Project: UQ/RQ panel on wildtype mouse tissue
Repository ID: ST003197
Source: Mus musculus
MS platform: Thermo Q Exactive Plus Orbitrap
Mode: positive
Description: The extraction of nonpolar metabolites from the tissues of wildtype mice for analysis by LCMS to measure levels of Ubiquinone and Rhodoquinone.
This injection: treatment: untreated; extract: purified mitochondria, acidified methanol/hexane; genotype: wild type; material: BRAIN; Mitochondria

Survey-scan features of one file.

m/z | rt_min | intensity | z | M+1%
810.577 | 9.59 | 3.3e4 | 1 | 57
730.550 | 9.59 | 3.0e4 | - | -
686.542 | 9.59 | 2.9e4 | - | -
753.516 | 9.59 | 2.8e4 | - | -
615.586 | 9.60 | 9.3e4 | - | -
610.615 | 9.60 | 6.6e4 | - | -
614.484 | 9.60 | 3.3e4 | - | -
601.451 | 9.61 | 2.7e4 | - | -
610.631 | 9.62 | 7.2e4 | 1 | 44
730.428 | 9.62 | 3.6e4 | - | -
893.702 | 9.62 | 3.1e4 | - | -
880.619 | 9.64 | 2.8e4 | - | -
638.640 | 9.65 | 3.2e4 | - | -
730.433 | 9.66 | 3.8e4 | - | -
919.716 | 9.66 | 2.9e4 | - | -
610.616 | 9.67 | 6.8e4 | - | -
835.602 | 9.67 | 4.4e4 | - | -
810.583 | 9.67 | 4.1e4 | 1 | 52
934.884 | 9.68 | 3.5e4 | - | -
631.624 | 9.68 | 3.5e4 | - | -
639.401 | 9.69 | 3.1e4 | 2 | 48
610.630 | 9.69 | 8.4e4 | - | -
686.542 | 9.69 | 2.7e4 | - | -
604.349 | 9.69 | 6.7e4 | - | -
683.428 | 9.69 | 3.9e4 | - | -
939.335 | 9.69 | 3.8e4 | - | -
642.512 | 9.69 | 3.7e4 | 1 | 36
704.518 | 9.69 | 3.7e4 | - | -
661.399 | 9.69 | 3.6e4 | - | -
623.956 | 9.69 | 3.4e4 | - | -
890.644 | 9.69 | 3.2e4 | 1 | 64
659.485 | 9.69 | 3.0e4 | - | -
611.319 | 9.69 | 3.0e4 | - | -
880.621 | 9.69 | 2.9e4 | - | -
648.372 | 9.69 | 6.7e4 | - | -
606.365 | 9.69 | 6.0e4 | 1 | 57
686.406 | 9.69 | 6.0e4 | - | -
625.308 | 9.69 | 5.6e4 | - | -
650.396 | 9.69 | 5.1e4 | 1 | 59
692.398 | 9.69 | 5.1e4 | - | -
601.449 | 9.69 | 4.2e4 | 1 | 43
694.419 | 9.69 | 3.9e4 | 1 | 65
775.565 | 9.69 | 3.2e4 | - | -
819.582 | 9.70 | 1.3e5 | - | -
881.387 | 9.70 | 8.5e4 | 1 | 67
629.314 | 9.70 | 5.6e4 | - | -
645.474 | 9.70 | 5.4e4 | 2 | 65
730.427 | 9.70 | 4.3e4 | - | -
667.484 | 9.70 | 4.2e4 | 2 | 91
673.341 | 9.70 | 3.8e4 | - | -
689.995 | 9.70 | 2.9e4 | - | -
862.525 | 9.70 | 1.3e5 | - | -
701.396 | 9.70 | 7.3e4 | 1 | 51
689.503 | 9.70 | 5.3e4 | - | -
745.422 | 9.70 | 5.2e4 | - | -
922.719 | 9.70 | 5.1e4 | - | -
712.010 | 9.70 | 2.8e4 | - | -
657.367 | 9.70 | 1.2e5 | 1 | 35
722.505 | 9.70 | 9.5e4 | - | -
877.484 | 9.70 | 5.2e4 | - | -
669.416 | 9.70 | 4.1e4 | - | -
625.395 | 9.70 | 3.2e4 | - | -
856.583 | 9.70 | 9.3e4 | 1 | 57
985.632 | 9.70 | 8.9e4 | - | -
774.552 | 9.70 | 8.4e4 | - | -
899.467 | 9.70 | 6.3e4 | - | -
927.437 | 9.70 | 5.8e4 | - | -
717.564 | 9.71 | 6.2e4 | - | -
765.296 | 9.71 | 6.2e4 | - | -
742.563 | 9.71 | 6.0e4 | - | -
764.150 | 9.71 | 5.7e4 | - | -
724.539 | 9.71 | 4.5e4 | - | -
903.738 | 9.71 | 3.4e4 | - | -
864.636 | 9.71 | 3.1e4 | - | -
805.592 | 9.71 | 1.3e5 | - | -
822.596 | 9.71 | 8.7e4 | - | -
815.531 | 9.71 | 7.5e4 | - | -
860.611 | 9.71 | 6.5e4 | - | -
906.413 | 9.71 | 6.4e4 | - | -
875.466 | 9.71 | 6.3e4 | - | -
817.573 | 9.71 | 1.4e5 | - | -
840.945 | 9.71 | 1.0e5 | - | -
909.411 | 9.71 | 8.6e4 | - | -
927.457 | 9.71 | 7.4e4 | - | -
699.531 | 9.71 | 5.1e4 | - | -
787.002 | 9.71 | 4.8e4 | - | -
795.499 | 9.71 | 4.1e4 | - | -
953.773 | 9.71 | 4.0e4 | - | -
951.758 | 9.71 | 3.7e4 | - | -
657.569 | 9.71 | 3.0e4 | - | -
838.938 | 9.71 | 1.1e5 | - | -
721.582 | 9.71 | 9.4e4 | - | -
765.237 | 9.71 | 8.8e4 | - | -
911.426 | 9.71 | 7.4e4 | - | -
872.963 | 9.71 | 6.0e4 | - | -
706.541 | 9.71 | 3.3e4 | - | -
794.992 | 9.71 | 1.1e5 | - | -
757.595 | 9.71 | 9.1e4 | - | -
962.357 | 9.71 | 8.9e4 | - | -
717.558 | 9.71 | 7.8e4 | - | -
926.443 | 9.71 | 5.5e4 | - | -
723.509 | 9.71 | 4.4e4 | - | -
739.506 | 9.71 | 4.3e4 | - | -
850.669 | 9.71 | 4.3e4 | - | -
785.006 | 9.72 | 1.3e5 | - | -
830.987 | 9.72 | 1.2e5 | 2 | 123
771.581 | 9.72 | 1.2e5 | - | -
905.445 | 9.72 | 1.1e5 | - | -
836.956 | 9.72 | 1.0e5 | - | -
827.456 | 9.72 | 1.0e5 | - | -
891.502 | 9.72 | 9.3e4 | - | -
879.978 | 9.72 | 7.4e4 | - | -
928.446 | 9.72 | 7.3e4 | - | -
952.767 | 9.72 | 7.3e4 | - | -
775.001 | 9.72 | 7.0e4 | - | -
989.377 | 9.72 | 5.6e4 | - | -
698.431 | 9.72 | 5.3e4 | - | -
636.396 | 9.72 | 4.5e4 | - | -
686.396 | 9.72 | 4.5e4 | - | -
876.966 | 9.72 | 3.7e4 | - | -
859.733 | 9.72 | 3.2e4 | - | -
631.773 | 9.72 | 3.2e4 | - | -
785.463 | 9.72 | 1.1e5 | - | -
812.949 | 9.72 | 1.0e5 | - | -
818.993 | 9.72 | 9.6e4 | - | -
801.510 | 9.72 | 9.1e4 | - | -
859.960 | 9.72 | 8.5e4 | - | -
919.436 | 9.72 | 5.9e4 | - | -
817.990 | 9.72 | 4.5e4 | - | -
823.597 | 9.72 | 4.4e4 | - | -
973.898 | 9.72 | 3.9e4 | - | -
700.545 | 9.72 | 3.7e4 | - | -
632.773 | 9.72 | 3.1e4 | - | -
906.434 | 9.72 | 9.7e4 | - | -
859.948 | 9.72 | 8.3e4 | - | -
912.430 | 9.72 | 8.2e4 | 1 | 66
745.561 | 9.72 | 7.7e4 | - | -
788.006 | 9.72 | 7.6e4 | - | -
908.428 | 9.72 | 6.9e4 | - | -
733.560 | 9.72 | 6.2e4 | - | -
954.425 | 9.72 | 6.2e4 | - | -
930.429 | 9.72 | 5.9e4 | - | -
800.499 | 9.72 | 5.6e4 | - | -
963.379 | 9.72 | 5.1e4 | - | -
996.383 | 9.72 | 1.4e5 | 1 | 71
898.472 | 9.72 | 1.2e5 | 1 | 84
721.573 | 9.72 | 1.1e5 | - | -
776.005 | 9.72 | 1.1e5 | - | -
952.426 | 9.72 | 1.0e5 | - | -
931.455 | 9.72 | 9.7e4 | - | -
803.955 | 9.72 | 9.4e4 | - | -
888.444 | 9.72 | 8.4e4 | - | -
921.380 | 9.72 | 8.0e4 | 1 | 83
987.365 | 9.72 | 7.8e4 | - | -
765.750 | 9.72 | 7.7e4 | - | -
986.386 | 9.72 | 7.4e4 | - | -
791.017 | 9.72 | 6.7e4 | - | -
949.551 | 9.72 | 6.5e4 | - | -
904.415 | 9.72 | 6.5e4 | - | -
873.960 | 9.72 | 6.0e4 | - | -
976.380 | 9.72 | 5.4e4 | - | -
886.737 | 9.72 | 4.6e4 | - | -
912.747 | 9.72 | 4.4e4 | - | -
975.382 | 9.72 | 3.7e4 | - | -
759.448 | 9.72 | 2.8e4 | - | -
833.438 | 9.72 | 1.1e5 | - | -
819.459 | 9.72 | 1.1e5 | - | -
844.459 | 9.72 | 1.1e5 | - | -
908.908 | 9.72 | 1.0e5 | 1 | 80
982.375 | 9.72 | 8.8e4 | 1 | 95
843.472 | 9.72 | 8.3e4 | - | -
801.018 | 9.72 | 8.3e4 | - | -
995.382 | 9.72 | 8.2e4 | - | -
738.506 | 9.72 | 7.9e4 | - | -
894.926 | 9.72 | 7.3e4 | - | -
968.388 | 9.72 | 7.2e4 | - | -
828.009 | 9.72 | 6.9e4 | - | -
925.433 | 9.72 | 6.8e4 | - | -
991.399 | 9.72 | 5.5e4 | - | -
934.926 | 9.72 | 5.5e4 | - | -
826.966 | 9.72 | 4.9e4 | - | -
920.935 | 9.72 | 4.6e4 | - | -
610.741 | 9.72 | 3.9e4 | - | -
650.413 | 9.72 | 2.7e4 | - | -
855.483 | 9.73 | 1.3e5 | - | -
827.463 | 9.73 | 1.1e5 | - | -
933.422 | 9.73 | 9.7e4 | - | -
878.964 | 9.73 | 9.2e4 | 2 | 98
811.951 | 9.73 | 8.4e4 | - | -
872.970 | 9.73 | 8.0e4 | - | -
813.998 | 9.73 | 7.9e4 | - | -
941.452 | 9.73 | 7.2e4 | - | -
978.369 | 9.73 | 7.1e4 | - | -
785.593 | 9.73 | 6.4e4 | - | -
773.579 | 9.73 | 6.3e4 | - | -
883.987 | 9.73 | 6.1e4 | - | -
993.399 | 9.73 | 5.0e4 | - | -
943.928 | 9.73 | 4.6e4 | - | -
932.935 | 9.73 | 4.5e4 | - | -
628.521 | 9.73 | 4.0e4 | - | -
